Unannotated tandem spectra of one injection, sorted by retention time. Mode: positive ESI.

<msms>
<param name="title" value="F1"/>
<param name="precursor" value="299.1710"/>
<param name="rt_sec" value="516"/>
<x>145.1033 147.1161 155.0955 159.1142 159.1228 243.2159 243.2272 253.1946 271.2086 271.2243</x>
<height>100 22 39 54 78 24 22 20 66 25</height>
</msms>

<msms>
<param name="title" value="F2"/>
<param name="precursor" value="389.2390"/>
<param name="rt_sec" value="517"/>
<x>125.1424 150.1342 161.1097 185.0759 213.0243 290.8340 313.2073 349.1752 371.2589 371.2720</x>
<height>78 47 41 38 91 49 53 53 100 62</height>
</msms>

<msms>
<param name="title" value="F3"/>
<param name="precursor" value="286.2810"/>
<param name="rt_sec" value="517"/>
<x>58.0650 99.0512 169.1000 205.1190 211.1350 228.1788 229.1858 252.1664 268.2946 268.3029</x>
<height>17 14 27 29 15 27 21 19 30 100</height>
</msms>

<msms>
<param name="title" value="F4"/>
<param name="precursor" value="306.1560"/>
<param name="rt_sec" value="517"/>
<x>95.0889 163.0621 192.0974 197.0940 217.2085 220.1227 247.1339 250.1301 275.0739 278.1615</x>
<height>61 63 100 82 57 88 56 63 62 88</height>
</msms>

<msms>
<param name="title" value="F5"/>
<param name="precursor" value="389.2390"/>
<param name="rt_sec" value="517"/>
<x>67.0492 172.1153 225.0833 245.1955 274.8808 341.2424 348.1204 349.1707 371.2540 371.2687</x>
<height>53 73 50 78 47 55 53 88 100 85</height>
</msms>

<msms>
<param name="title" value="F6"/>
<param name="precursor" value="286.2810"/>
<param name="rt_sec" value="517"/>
<x>71.0843 125.0496 133.1000 145.1099 159.9070 184.1156 250.1543 268.3011 269.3086 270.1521</x>
<height>24 14 22 27 19 13 15 100 13 17</height>
</msms>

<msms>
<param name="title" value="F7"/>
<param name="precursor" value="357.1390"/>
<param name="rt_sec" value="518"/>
<x>107.0443 160.1310 177.1389 229.1951 296.2176 296.2979 297.3101 298.1952 299.2092 340.2982</x>
<height>5 6 8 5 7 100 15 6 6 7</height>
</msms>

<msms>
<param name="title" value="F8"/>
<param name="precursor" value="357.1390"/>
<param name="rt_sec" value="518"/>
<x>140.1500 151.1143 205.1365 230.8953 243.1146 296.2961 296.3106 297.3014 317.0919 340.3087</x>
<height>13 18 22 13 15 100 23 30 15 13</height>
</msms>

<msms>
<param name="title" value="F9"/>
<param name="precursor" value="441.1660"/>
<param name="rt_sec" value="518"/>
<x>142.9525 181.0552 223.0986 268.1452 326.2003 343.1344 343.1456 355.2227 384.2640 401.2081</x>
<height>40 59 48 23 63 100 39 72 28 37</height>
</msms>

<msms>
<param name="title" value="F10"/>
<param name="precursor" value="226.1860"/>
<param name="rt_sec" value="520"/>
<x>55.0566 57.0708 75.0701 88.0753 95.0886 102.0921 144.1388 145.1440</x>
<height>2 3 2 18 2 11 100 4</height>
</msms>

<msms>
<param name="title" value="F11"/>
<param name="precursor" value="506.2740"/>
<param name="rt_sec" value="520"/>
<x>273.1537 305.1705 305.1843 333.1695 337.2026 337.2134 365.1967 366.1975 369.2268 397.2224</x>
<height>11 29 26 21 31 10 100 17 11 14</height>
</msms>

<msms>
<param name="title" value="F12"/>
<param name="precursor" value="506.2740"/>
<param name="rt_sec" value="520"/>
<x>273.1570 277.1833 305.1693 305.1802 333.1661 333.1852 337.2009 365.1964 366.2033 397.2269</x>
<height>13 8 29 50 20 12 30 100 30 9</height>
</msms>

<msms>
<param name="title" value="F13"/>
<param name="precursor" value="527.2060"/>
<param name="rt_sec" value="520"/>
<x>98.9494 185.1198 288.1950 310.2263 342.1425 371.3003 440.0385 440.1205 465.2185 492.4270</x>
<height>39 42 37 43 49 51 42 51 45 100</height>
</msms>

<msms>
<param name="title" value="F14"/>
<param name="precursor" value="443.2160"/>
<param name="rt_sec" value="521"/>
<x>167.1051 189.0215 315.1238 315.1342 317.1358 321.1312 321.1482 362.1585 362.1745 362.1940</x>
<height>43 27 100 27 48 34 64 42 91 24</height>
</msms>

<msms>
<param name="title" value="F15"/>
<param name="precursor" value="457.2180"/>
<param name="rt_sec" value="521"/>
<x>245.1541 245.1657 259.0553 273.1522 273.1618 277.1743 277.1852 305.1706 305.1842 334.1898</x>
<height>81 24 20 65 26 23 36 66 100 18</height>
</msms>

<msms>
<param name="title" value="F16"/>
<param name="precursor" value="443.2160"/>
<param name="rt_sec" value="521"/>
<x>96.9246 167.1040 278.2233 315.1215 316.0984 316.1255 317.1305 321.1421 343.1367 362.1656</x>
<height>14 29 15 24 12 13 22 18 28 100</height>
</msms>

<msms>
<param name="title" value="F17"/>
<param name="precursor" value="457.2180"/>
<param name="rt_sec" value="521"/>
<x>165.0457 213.0518 227.1521 245.1510 245.1621 246.1539 273.1492 277.1743 305.1752 331.1201</x>
<height>16 20 22 17 33 22 29 34 100 16</height>
</msms>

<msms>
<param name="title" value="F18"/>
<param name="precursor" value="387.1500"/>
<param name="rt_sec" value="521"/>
<x>106.0770 147.0936 209.1845 241.2369 251.0470 255.1645 291.1271 305.8866 345.0493 369.3332</x>
<height>43 46 38 43 43 39 52 100 38 61</height>
</msms>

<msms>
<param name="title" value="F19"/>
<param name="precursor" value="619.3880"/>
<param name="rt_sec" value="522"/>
<x>95.0907 240.0815 259.0993 273.1621 368.1684 405.2019 521.3521 541.2904 575.3619 609.4303</x>
<height>100 41 64 59 66 42 41 69 45 42</height>
</msms>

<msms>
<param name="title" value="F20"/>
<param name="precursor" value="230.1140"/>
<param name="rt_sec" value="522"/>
<x>96.9971 105.0698 107.0668 110.0039 131.0572 144.0882 170.0922 188.1302 202.0769 212.1180</x>
<height>38 41 41 47 40 100 52 43 43 57</height>
</msms>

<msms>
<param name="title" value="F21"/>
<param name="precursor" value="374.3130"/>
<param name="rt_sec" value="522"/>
<x>81.0755 105.0699 123.1218 133.0642 133.0706 167.0023 240.2746 260.1468 333.2415 339.2782</x>
<height>14 31 17 34 16 18 100 18 13 22</height>
</msms>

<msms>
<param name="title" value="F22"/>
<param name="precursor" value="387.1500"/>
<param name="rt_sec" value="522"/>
<x>129.0329 150.1069 190.0940 197.1044 203.1965 245.8363 253.0407 264.8770 305.9048 370.2812</x>
<height>60 60 98 100 86 93 72 79 77 63</height>
</msms>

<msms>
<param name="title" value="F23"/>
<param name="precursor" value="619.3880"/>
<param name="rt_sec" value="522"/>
<x>82.0756 291.1254 323.9877 373.2129 399.1385 425.2243 519.2629 538.7657 559.3284 574.3337</x>
<height>54 50 52 69 89 56 100 70 56 72</height>
</msms>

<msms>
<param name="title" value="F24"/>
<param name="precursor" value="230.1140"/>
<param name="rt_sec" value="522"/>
<x>79.0610 118.0724 124.0970 135.1213 147.0276 148.1007 173.1317 189.0747 215.0714 216.0908</x>
<height>78 51 76 76 100 80 90 80 68 98</height>
</msms>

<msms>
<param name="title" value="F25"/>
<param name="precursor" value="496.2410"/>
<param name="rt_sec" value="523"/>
<x>149.0672 251.2209 266.1751 276.9382 349.1744 355.2955 356.2463 358.2366 379.1482 395.1578</x>
<height>78 69 57 90 57 71 59 55 57 100</height>
</msms>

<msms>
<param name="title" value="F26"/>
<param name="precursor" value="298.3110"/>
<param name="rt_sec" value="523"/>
<x>158.1904 158.1984 186.2230 187.2280</x>
<height>85 24 100 8</height>
</msms>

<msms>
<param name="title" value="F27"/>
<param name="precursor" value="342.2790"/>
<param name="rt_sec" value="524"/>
<x>94.0704 135.1171 140.0861 146.0939 160.1174 161.1014 185.0598 302.0850 325.2108 326.2754</x>
<height>58 100 51 41 74 62 42 65 56 64</height>
</msms>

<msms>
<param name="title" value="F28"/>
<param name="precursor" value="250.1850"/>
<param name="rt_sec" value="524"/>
<x>109.1031 123.1228 177.1681 221.1206 222.1272 232.2045 234.1324 235.1281 235.1390 248.2000</x>
<height>53 43 73 65 86 34 35 46 100 39</height>
</msms>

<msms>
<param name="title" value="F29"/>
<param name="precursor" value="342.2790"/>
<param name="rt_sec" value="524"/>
<x>162.0657 167.0843 187.0412 235.0975 284.1561 301.0710 301.0934 324.2069 326.2831 342.2745</x>
<height>39 36 36 42 38 100 70 43 48 62</height>
</msms>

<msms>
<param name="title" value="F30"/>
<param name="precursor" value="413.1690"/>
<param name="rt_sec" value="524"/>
<x>169.1099 177.1729 212.1798 222.9918 255.0437 264.2716 290.8489 373.2372 381.1723 396.2103</x>
<height>55 51 68 65 64 88 44 100 87 85</height>
</msms>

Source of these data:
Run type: blank
Title: CoverCrop RootExudates LCMS/MS DDA
Keywords: cover crops
Repository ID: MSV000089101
